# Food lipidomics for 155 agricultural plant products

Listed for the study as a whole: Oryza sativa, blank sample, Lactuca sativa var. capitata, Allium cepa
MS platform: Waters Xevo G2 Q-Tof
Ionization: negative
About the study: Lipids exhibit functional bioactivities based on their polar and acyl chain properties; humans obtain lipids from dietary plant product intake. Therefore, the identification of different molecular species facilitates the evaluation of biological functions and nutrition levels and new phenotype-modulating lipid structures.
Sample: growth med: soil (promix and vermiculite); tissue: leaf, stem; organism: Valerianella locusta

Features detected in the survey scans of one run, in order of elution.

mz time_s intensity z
1451.975 426 2.0e2 -
123.056 426 2.0e2 -
180.839 426 8.2e2 -
106.040 426 3.5e2 -
124.052 426 4.5e2 -
219.844 426 4.1e2 -
905.716 426 3.4e2 -
322.721 426 3.3e2 -
682.568 426 3.1e2 -
112.043 427 3.1e2 -
795.636 427 3.9e2 -
136.053 427 2.8e2 -
130.039 427 2.7e2 -
1543.921 427 2.2e2 -
508.529 427 2.2e2 -
493.503 427 2.3e2 -
110.042 427 2.1e2 -
937.538 427 6.2e2 -
1449.985 428 7.5e2 -
523.543 428 2.5e2 -
221.845 428 3.7e2 -
810.722 428 2.6e2 -
669.452 428 8.6e2 -
1112.839 428 7.9e2 -
769.425 428 3.9e2 -
139.006 428 3.8e2 -
257.822 429 4.2e2 -
802.563 429 3.1e2 -
1073.806 429 2.4e2 -
997.796 429 2.5e2 -
693.451 429 5.0e2 -
144.884 429 3.1e2 -
125.037 429 2.1e2 -
221.841 430 3.9e2 -
226.907 430 2.0e2 -
697.490 430 5.0e2 -
1061.825 430 4.2e2 -
162.841 430 3.0e2 -
953.520 430 2.1e2 -
199.801 430 4.3e2 -
